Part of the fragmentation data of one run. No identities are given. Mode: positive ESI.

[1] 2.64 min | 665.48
```
    311.47: I = 7.3
    313.29: I = 27.6
    314.37: I = 7.6
    327.32: I = 7.8
    351.16: I = 100.0
    352.20: I = 58.8
    353.22: I = 25.0
    361.40: I = 9.3
    383.26: I = 21.1
    407.24: I = 18.5
    408.24: I = 21.4
    409.21: I = 12.5
    507.31: I = 5.8
    605.20: I = 8.4
```

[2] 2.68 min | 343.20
```
    163.35: I = 10.7
    181.13: I = 8.0
    188.15: I = 5.6
    207.90: I = 5.5
    226.44: I = 6.1
    279.44: I = 6.8
    282.32: I = 57.0
    283.25: I = 42.6
    284.34: I = 7.0
    285.33: I = 18.7
    310.27: I = 6.0
    324.53: I = 24.5
    325.25: I = 100.0
    326.27: I = 23.6
```

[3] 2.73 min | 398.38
```
    135.23: I = 12.5
    149.31: I = 18.2
    157.13: I = 16.7
    163.27: I = 15.2
    219.35: I = 49.9
    237.18: I = 86.0
    241.18: I = 18.3
    255.13: I = 30.5
    269.27: I = 35.1
    283.19: I = 32.7
    338.24: I = 26.4
    339.21: I = 100.0
    340.23: I = 12.4
    379.17: I = 22.0
```

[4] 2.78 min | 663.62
```
    296.11: I = 4.3
    313.25: I = 19.7
    314.31: I = 3.2
    335.33: I = 4.1
    341.35: I = 2.4
    351.17: I = 100.0
    352.18: I = 19.5
    407.24: I = 23.6
    408.30: I = 5.3
    602.22: I = 6.0
    603.30: I = 11.7
    604.23: I = 2.8
    607.31: I = 4.1
    645.37: I = 4.0
```

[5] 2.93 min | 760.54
```
    351.17: I = 43.1
    391.17: I = 16.2
    456.18: I = 17.8
    475.24: I = 15.5
    504.51: I = 15.6
    531.47: I = 20.6
    576.68: I = 22.7
    637.52: I = 15.7
    699.69: I = 82.1
    700.42: I = 100.0
    701.32: I = 86.0
    702.10: I = 23.2
    715.56: I = 19.8
    741.36: I = 31.8
```

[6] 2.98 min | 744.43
```
    375.17: I = 3.9
    383.19: I = 3.1
    461.49: I = 3.2
    517.65: I = 2.7
    560.36: I = 8.1
    619.50: I = 9.0
    620.79: I = 3.2
    621.60: I = 5.0
    683.30: I = 18.3
    684.28: I = 100.0
    685.34: I = 60.1
    697.42: I = 2.8
    725.46: I = 6.1
    726.33: I = 2.5
```

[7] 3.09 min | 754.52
```
    549.53: I = 3.6
    571.34: I = 35.0
    694.54: I = 15.4
    695.35: I = 100.0
    696.35: I = 2.5
```

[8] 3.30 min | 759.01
```
    391.25: I = 2.0
    552.55: I = 3.0
    573.49: I = 3.2
    574.41: I = 17.9
    575.54: I = 2.9
    696.10: I = 2.3
    697.50: I = 15.8
    698.37: I = 100.0
    699.28: I = 24.5
    700.34: I = 5.1
```

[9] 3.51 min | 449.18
```
    147.32: I = 35.0
    157.15: I = 60.1
    161.26: I = 41.5
    171.24: I = 41.0
    175.14: I = 40.0
    185.19: I = 75.6
    199.13: I = 51.4
    203.21: I = 40.9
    245.31: I = 37.5
    269.25: I = 100.0
    287.27: I = 40.0
    305.22: I = 46.3
    389.23: I = 35.7
    431.25: I = 30.6
```

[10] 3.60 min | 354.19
```
    181.37: I = 25.3
    195.30: I = 31.1
    211.14: I = 46.3
    264.99: I = 45.1
    291.29: I = 26.4
    293.22: I = 45.9
    294.26: I = 23.3
    295.17: I = 51.7
    299.02: I = 19.2
    307.88: I = 40.0
    309.03: I = 27.4
    335.17: I = 43.6
    336.33: I = 100.0
    337.25: I = 34.8
```

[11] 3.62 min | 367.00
```
    210.38: I = 9.6
    223.12: I = 10.1
    278.32: I = 9.7
    306.18: I = 9.9
    307.27: I = 11.1
    309.08: I = 10.5
    310.36: I = 9.7
    320.46: I = 25.5
    321.34: I = 10.3
    323.32: I = 12.8
    335.53: I = 12.0
    347.08: I = 12.4
    348.21: I = 20.1
    349.16: I = 100.0
```

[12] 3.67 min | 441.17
```
    279.13: I = 15.2
    315.14: I = 100.0
    316.39: I = 11.9
    329.35: I = 16.1
    353.30: I = 11.1
    363.41: I = 12.8
    367.27: I = 30.6
    380.37: I = 19.5
    381.28: I = 31.1
    395.13: I = 17.4
    396.04: I = 19.4
    405.24: I = 14.5
    422.37: I = 45.2
    423.34: I = 51.5
```

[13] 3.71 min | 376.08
```
    179.38: I = 15.4
    247.05: I = 25.9
    264.34: I = 14.5
    289.24: I = 13.0
    315.07: I = 65.3
    317.07: I = 21.0
    319.25: I = 37.4
    331.18: I = 21.4
    339.07: I = 14.1
    343.27: I = 15.0
    347.67: I = 12.3
    357.25: I = 100.0
    358.22: I = 28.4
    359.20: I = 24.0
```

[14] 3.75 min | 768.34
```
    584.49: I = 3.8
    585.45: I = 6.7
    643.39: I = 13.5
    644.35: I = 5.1
    645.49: I = 4.8
    707.42: I = 3.8
    708.45: I = 32.3
    709.36: I = 100.0
```

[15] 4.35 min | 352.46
```
    167.12: I = 43.4
    194.25: I = 10.5
    235.44: I = 19.3
    241.36: I = 13.9
    248.79: I = 38.5
    249.54: I = 10.6
    291.26: I = 32.4
    292.18: I = 100.0
    293.32: I = 35.0
    304.46: I = 6.7
    307.39: I = 19.8
    333.28: I = 29.7
    334.22: I = 10.8
    335.25: I = 30.7
```

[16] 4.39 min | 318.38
```
    128.59: I = 10.5
    256.89: I = 10.0
    258.09: I = 8.1
    261.26: I = 12.2
    274.09: I = 100.0
    275.13: I = 16.5
    288.14: I = 15.2
    290.45: I = 16.7
    291.28: I = 9.8
    299.22: I = 84.0
    300.98: I = 51.5
    303.07: I = 6.3
    304.09: I = 6.1
    318.18: I = 25.6
```

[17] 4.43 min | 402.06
```
    239.18: I = 9.8
    240.13: I = 24.9
    283.34: I = 15.9
    311.37: I = 8.4
    312.33: I = 25.1
    327.26: I = 8.9
    341.18: I = 25.6
    342.21: I = 100.0
    343.34: I = 22.1
    358.15: I = 24.7
    359.22: I = 12.2
    376.08: I = 9.4
    383.40: I = 35.1
    384.28: I = 19.7
```

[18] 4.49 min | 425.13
```
    161.31: I = 3.8
    222.21: I = 4.8
    237.01: I = 100.0
    238.11: I = 5.3
    245.30: I = 7.7
    263.31: I = 3.5
    265.02: I = 33.2
    266.11: I = 42.5
    267.13: I = 4.0
    282.22: I = 11.8
    310.07: I = 13.0
    365.15: I = 3.8
    378.25: I = 8.5
    407.30: I = 5.1
```

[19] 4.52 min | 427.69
```
    149.22: I = 20.0
    157.11: I = 26.1
    163.18: I = 19.4
    195.12: I = 19.7
    241.16: I = 21.8
    247.23: I = 72.8
    255.11: I = 32.7
    265.21: I = 100.0
    266.24: I = 21.2
    269.19: I = 46.4
    283.15: I = 50.3
    297.32: I = 44.2
    311.17: I = 37.5
    367.12: I = 83.9
```

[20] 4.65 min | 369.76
```
    157.17: I = 25.2
    189.36: I = 42.3
    191.33: I = 31.0
    209.30: I = 45.2
    210.11: I = 22.0
    255.95: I = 28.3
    308.21: I = 91.7
    309.28: I = 100.0
    310.38: I = 53.3
    311.33: I = 52.2
    322.20: I = 33.9
    323.20: I = 19.5
    350.38: I = 48.2
    351.25: I = 85.2
```

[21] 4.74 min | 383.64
```
    250.93: I = 16.7
    268.19: I = 16.0
    314.45: I = 15.6
    322.25: I = 23.4
    323.30: I = 95.8
    324.22: I = 43.5
    325.26: I = 20.8
    327.05: I = 49.5
    336.11: I = 20.3
    338.13: I = 17.6
    351.18: I = 28.3
    364.15: I = 55.8
    365.24: I = 100.0
    366.32: I = 24.5
```

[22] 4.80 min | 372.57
```
    137.32: I = 5.5
    210.26: I = 5.9
    211.13: I = 32.5
    216.99: I = 7.5
    273.03: I = 5.4
    283.34: I = 56.6
    284.40: I = 6.7
    311.19: I = 15.3
    312.55: I = 25.6
    313.24: I = 100.0
    314.34: I = 10.4
    353.39: I = 22.4
    354.56: I = 18.4
    355.47: I = 9.3
```

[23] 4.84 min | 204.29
```
    60.30: I = 11.7
    85.19: I = 100.0
    86.25: I = 2.5
    144.39: I = 9.6
    145.11: I = 73.1
    146.19: I = 2.7
```

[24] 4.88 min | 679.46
```
    349.37: I = 55.3
    351.18: I = 47.1
    367.18: I = 89.6
    375.10: I = 39.3
    376.36: I = 40.4
    423.39: I = 78.6
    485.67: I = 48.4
    505.23: I = 34.9
    515.22: I = 34.4
    520.30: I = 34.3
    550.73: I = 37.6
    566.34: I = 57.4
    619.17: I = 100.0
    621.29: I = 74.0
```

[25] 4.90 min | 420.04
```
    149.19: I = 19.0
    201.16: I = 41.5
    274.56: I = 17.4
    280.10: I = 50.2
    293.20: I = 18.9
    307.06: I = 21.2
    328.96: I = 20.8
    359.24: I = 51.9
    361.32: I = 30.0
    375.29: I = 20.8
    387.03: I = 18.3
    390.28: I = 21.0
    401.19: I = 100.0
    402.18: I = 36.7
```

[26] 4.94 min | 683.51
```
    280.24: I = 24.8
    326.59: I = 12.7
    341.30: I = 14.1
    381.18: I = 23.6
    399.03: I = 17.1
    405.12: I = 53.6
    494.14: I = 15.0
    495.10: I = 12.9
    622.23: I = 22.7
    623.28: I = 100.0
    624.33: I = 26.2
    636.30: I = 27.9
    664.43: I = 15.9
    665.57: I = 20.1
```

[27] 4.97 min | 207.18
```
    85.20: I = 53.6
    86.35: I = 28.8
    87.23: I = 39.7
    146.31: I = 20.6
    147.19: I = 100.0
    148.22: I = 10.5
    149.19: I = 6.6
    151.03: I = 7.2
    162.26: I = 12.3
    163.29: I = 11.4
    164.93: I = 20.1
    188.27: I = 13.3
    189.23: I = 23.8
    190.18: I = 6.9
```

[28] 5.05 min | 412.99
```
    174.27: I = 10.1
    233.33: I = 7.3
    251.35: I = 4.9
    297.75: I = 7.3
    300.97: I = 41.2
    320.31: I = 18.2
    323.09: I = 5.0
    353.10: I = 13.5
    354.15: I = 9.4
    366.18: I = 40.2
    367.19: I = 8.6
    376.34: I = 5.6
    394.10: I = 100.0
    395.16: I = 47.8
```

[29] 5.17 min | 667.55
```
    311.27: I = 20.1
    312.32: I = 8.1
    313.36: I = 7.7
    327.21: I = 52.6
    328.24: I = 12.1
    340.84: I = 7.8
    341.46: I = 20.7
    353.20: I = 9.6
    355.27: I = 18.9
    363.28: I = 10.0
    383.19: I = 100.0
    384.29: I = 21.2
    389.17: I = 10.6
    411.20: I = 19.8
```

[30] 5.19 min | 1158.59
```
    803.83: I = 25.1
    804.49: I = 69.8
    805.44: I = 59.5
    806.43: I = 66.4
    807.39: I = 46.8
    808.44: I = 100.0
    826.89: I = 19.2
    829.76: I = 16.4
    830.43: I = 91.7
    831.54: I = 80.7
    832.59: I = 86.0
    852.55: I = 18.7
    853.71: I = 26.0
    854.49: I = 35.5
```

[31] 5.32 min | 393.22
```
    136.02: I = 19.4
    167.11: I = 22.0
    215.53: I = 26.2
    250.29: I = 24.9
    264.37: I = 21.6
    278.46: I = 24.8
    280.05: I = 100.0
    281.10: I = 36.9
    319.16: I = 17.9
    335.28: I = 23.7
    349.19: I = 19.3
    362.24: I = 19.7
    374.27: I = 43.2
    375.29: I = 61.1
```

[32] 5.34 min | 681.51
```
    349.20: I = 42.8
    367.12: I = 84.2
    405.15: I = 40.4
    410.13: I = 51.2
    493.93: I = 100.0
    497.45: I = 48.8
    521.80: I = 37.8
    549.60: I = 41.0
    621.24: I = 93.5
    623.25: I = 62.5
    634.84: I = 44.1
    635.77: I = 57.1
    650.25: I = 38.3
    662.14: I = 38.6
```

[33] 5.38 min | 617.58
```
    296.21: I = 14.0
    305.33: I = 23.5
    313.29: I = 62.4
    314.36: I = 15.0
    333.26: I = 12.7
    334.26: I = 21.4
    335.33: I = 58.5
    339.32: I = 51.5
    360.37: I = 15.1
    361.27: I = 100.0
    362.25: I = 17.5
    557.19: I = 54.2
    558.21: I = 17.3
    559.25: I = 49.4
```

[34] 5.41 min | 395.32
```
    123.45: I = 23.3
    173.25: I = 23.8
    215.25: I = 32.2
    232.24: I = 22.2
    235.60: I = 25.5
    254.21: I = 22.9
    280.21: I = 29.5
    321.39: I = 29.5
    335.16: I = 49.0
    336.40: I = 36.8
    350.30: I = 28.1
    363.30: I = 24.8
    376.33: I = 46.6
    377.29: I = 100.0
```

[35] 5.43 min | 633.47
```
    280.14: I = 16.5
    321.29: I = 39.1
    376.42: I = 14.0
    377.18: I = 13.0
    389.34: I = 13.8
    521.11: I = 11.3
    529.17: I = 10.4
    573.19: I = 100.0
    574.28: I = 30.3
    575.30: I = 20.8
    586.14: I = 49.4
    588.10: I = 22.6
    614.51: I = 13.4
    615.53: I = 13.4
```

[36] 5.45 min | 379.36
```
    217.11: I = 47.3
    224.02: I = 23.7
    266.10: I = 29.7
    268.07: I = 29.3
    291.16: I = 24.1
    320.20: I = 33.1
    321.23: I = 64.4
    332.45: I = 21.3
    333.96: I = 43.7
    347.46: I = 51.0
    349.52: I = 26.2
    350.28: I = 25.5
    360.06: I = 58.1
    361.43: I = 100.0
```

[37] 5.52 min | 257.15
```
    83.25: I = 22.0
    85.00: I = 29.7
    112.40: I = 23.2
    167.14: I = 29.7
    174.20: I = 21.6
    177.05: I = 20.1
    196.15: I = 29.7
    197.24: I = 29.6
    210.23: I = 23.6
    214.24: I = 55.6
    220.20: I = 27.5
    238.13: I = 100.0
    239.23: I = 86.3
    241.36: I = 93.6
```

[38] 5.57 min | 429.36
```
    151.22: I = 17.0
    163.31: I = 10.3
    165.23: I = 20.7
    267.15: I = 19.8
    311.37: I = 16.1
    316.97: I = 59.0
    318.15: I = 12.1
    341.09: I = 10.5
    368.45: I = 15.6
    369.25: I = 100.0
    370.33: I = 28.6
    383.31: I = 18.6
    411.25: I = 21.9
    412.18: I = 8.5
```

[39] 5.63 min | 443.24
```
    167.10: I = 61.7
    170.17: I = 33.8
    202.13: I = 43.3
    255.89: I = 53.4
    280.06: I = 39.7
    283.31: I = 50.0
    296.19: I = 36.1
    311.98: I = 71.8
    315.26: I = 37.9
    383.23: I = 54.4
    397.52: I = 43.2
    399.31: I = 100.0
    400.23: I = 66.6
    424.38: I = 68.5
```

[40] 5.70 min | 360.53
```
    189.15: I = 28.0
    200.34: I = 33.7
    201.17: I = 26.4
    232.88: I = 65.3
    247.06: I = 100.0
    248.16: I = 35.7
    249.24: I = 43.5
    268.47: I = 45.5
    271.18: I = 30.4
    299.14: I = 29.7
    301.30: I = 30.8
    328.23: I = 33.5
    342.23: I = 60.2
    343.16: I = 54.7
```

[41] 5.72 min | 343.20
```
    181.24: I = 11.3
    195.01: I = 11.6
    200.96: I = 12.4
    202.06: I = 30.2
    204.03: I = 16.3
    231.14: I = 21.1
    251.47: I = 12.0
    282.35: I = 66.0
    283.35: I = 100.0
    285.29: I = 20.8
    316.33: I = 11.1
    324.59: I = 17.4
    325.22: I = 79.2
    326.23: I = 22.7
```

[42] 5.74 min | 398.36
```
    149.29: I = 20.8
    157.13: I = 21.5
    163.22: I = 16.8
    219.30: I = 83.0
    237.18: I = 78.3
    241.26: I = 18.1
    255.27: I = 30.3
    269.13: I = 34.2
    283.07: I = 40.4
    297.06: I = 15.7
    309.12: I = 15.7
    338.41: I = 14.7
    339.21: I = 100.0
    379.20: I = 16.6
```

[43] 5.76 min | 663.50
```
    296.01: I = 12.0
    313.25: I = 22.8
    314.31: I = 3.8
    335.23: I = 5.9
    351.20: I = 100.0
    352.29: I = 16.5
    359.23: I = 3.8
    385.25: I = 2.8
    405.08: I = 3.5
    407.22: I = 29.5
    408.30: I = 7.3
    535.00: I = 2.8
    602.44: I = 3.3
    603.29: I = 11.5
```

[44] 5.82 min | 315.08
```
    136.28: I = 14.9
    167.19: I = 18.8
    171.01: I = 24.5
    179.42: I = 19.5
    189.10: I = 19.9
    202.06: I = 82.3
    226.61: I = 27.4
    245.10: I = 23.8
    254.19: I = 58.3
    255.17: I = 15.8
    269.44: I = 21.1
    278.02: I = 21.1
    296.07: I = 100.0
    297.27: I = 28.5
```

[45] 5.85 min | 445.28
```
    166.97: I = 94.3
    169.13: I = 32.6
    201.10: I = 36.0
    289.48: I = 25.1
    319.45: I = 27.0
    333.14: I = 28.7
    385.25: I = 100.0
    398.51: I = 26.1
    399.31: I = 27.2
    400.18: I = 30.8
    409.26: I = 39.7
    426.34: I = 38.9
    427.43: I = 73.9
    429.17: I = 61.6
```

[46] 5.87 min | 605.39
```
    293.25: I = 12.1
    320.22: I = 19.5
    321.23: I = 20.6
    327.28: I = 14.3
    349.16: I = 13.8
    421.21: I = 12.8
    477.22: I = 11.5
    492.74: I = 12.1
    543.10: I = 9.9
    545.27: I = 83.7
    558.16: I = 10.5
    560.05: I = 100.0
    586.50: I = 26.0
    587.35: I = 12.0
```

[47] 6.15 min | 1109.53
```
    723.54: I = 27.4
    754.41: I = 35.9
    771.39: I = 14.6
    780.60: I = 18.9
    781.40: I = 14.9
    782.40: I = 97.6
    783.32: I = 14.2
    803.22: I = 14.5
    804.37: I = 100.0
    805.31: I = 29.1
    830.26: I = 26.4
    831.36: I = 13.8
    979.44: I = 17.1
    980.73: I = 14.4
```

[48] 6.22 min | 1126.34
```
    796.43: I = 21.1
    797.57: I = 20.4
    798.45: I = 100.0
    799.51: I = 32.9
    804.36: I = 49.9
    805.45: I = 29.8
    819.42: I = 22.9
    820.34: I = 92.9
    821.38: I = 29.9
    844.40: I = 20.9
    846.50: I = 30.5
    847.78: I = 39.8
    848.56: I = 30.7
    884.95: I = 21.0
```

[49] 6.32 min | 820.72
```
    637.29: I = 7.4
    760.58: I = 14.4
    761.36: I = 100.0
    762.32: I = 21.2
```

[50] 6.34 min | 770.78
```
    587.24: I = 4.4
    710.55: I = 15.9
    711.34: I = 100.0
    712.32: I = 20.5
```

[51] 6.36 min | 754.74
```
    549.36: I = 4.1
    570.66: I = 3.7
    571.41: I = 30.8
    572.41: I = 5.9
    693.88: I = 3.5
    694.73: I = 17.2
    695.38: I = 100.0
    696.33: I = 16.5
```

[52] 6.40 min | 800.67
```
    616.30: I = 3.4
    617.30: I = 2.1
    739.50: I = 11.2
    740.39: I = 100.0
    741.36: I = 33.6
```

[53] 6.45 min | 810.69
```
    604.54: I = 2.7
    625.44: I = 3.9
    626.48: I = 30.6
    627.49: I = 13.4
    628.55: I = 4.9
    749.62: I = 13.8
    750.36: I = 100.0
    751.40: I = 46.1
    752.41: I = 15.1
```

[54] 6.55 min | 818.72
```
    634.49: I = 2.0
    635.25: I = 11.5
    757.58: I = 4.7
    758.55: I = 26.8
    759.34: I = 100.0
    760.30: I = 17.1
    787.56: I = 4.1
```

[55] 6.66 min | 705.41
```
    349.29: I = 7.6
    373.12: I = 7.6
    374.27: I = 6.2
    401.28: I = 9.7
    447.26: I = 18.6
    449.36: I = 5.9
    521.25: I = 7.7
    573.64: I = 5.7
    643.59: I = 6.5
    644.60: I = 27.1
    645.27: I = 100.0
    646.22: I = 24.1
    647.26: I = 9.1
    687.34: I = 7.4
```

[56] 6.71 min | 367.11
```
    149.26: I = 15.1
    159.33: I = 16.4
    265.20: I = 15.0
    279.31: I = 16.9
    285.59: I = 15.0
    291.22: I = 17.6
    297.35: I = 17.8
    306.39: I = 15.3
    308.05: I = 20.0
    309.39: I = 15.2
    311.45: I = 14.1
    320.24: I = 35.1
    349.25: I = 100.0
    350.20: I = 36.7
```

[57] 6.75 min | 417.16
```
    230.19: I = 23.2
    255.16: I = 18.2
    269.29: I = 23.1
    283.06: I = 20.1
    288.94: I = 27.9
    317.25: I = 17.3
    338.40: I = 23.2
    343.25: I = 44.0
    357.10: I = 32.3
    357.96: I = 19.5
    373.57: I = 100.0
    381.45: I = 23.1
    398.83: I = 57.0
    417.32: I = 17.3
```

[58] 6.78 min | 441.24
```
    159.42: I = 12.9
    196.03: I = 14.6
    228.43: I = 10.7
    280.09: I = 32.1
    315.04: I = 100.0
    329.31: I = 10.3
    339.53: I = 14.4
    349.29: I = 8.1
    380.20: I = 10.6
    380.89: I = 11.5
    381.51: I = 27.5
    409.24: I = 11.6
    422.17: I = 27.2
    423.21: I = 32.2
```

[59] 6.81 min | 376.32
```
    144.20: I = 31.0
    151.07: I = 30.4
    216.94: I = 59.8
    247.21: I = 45.1
    262.96: I = 47.2
    264.45: I = 68.7
    303.17: I = 30.4
    312.00: I = 42.5
    315.17: I = 45.8
    329.07: I = 31.6
    331.29: I = 35.0
    357.20: I = 100.0
    358.29: I = 85.9
    359.20: I = 75.6
```

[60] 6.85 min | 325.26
```
    186.01: I = 30.6
    192.18: I = 27.9
    211.24: I = 24.1
    249.27: I = 65.1
    252.27: I = 31.5
    264.05: I = 100.0
    265.26: I = 86.5
    266.18: I = 37.9
    267.28: I = 66.4
    268.41: I = 21.0
    280.33: I = 33.0
    289.17: I = 20.1
    306.27: I = 79.1
    307.24: I = 98.1
```

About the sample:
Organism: Mus musculus
Mass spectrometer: LTQ FT
Preparation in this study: Tissue sections analysed by nanospray desorption electrospray ionization (nanoDESI) on LTQ FT with data-dependent acquisition; various spray solvents (methanol, acetonitrile, acetone, ethyl acetate) and m/z ranges.
Run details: material: spinal cord tissue section; extract: acetonitrile; time: embryonic day 12.5
Data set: mouse embryo tissue section nanoDESI data dependent collection
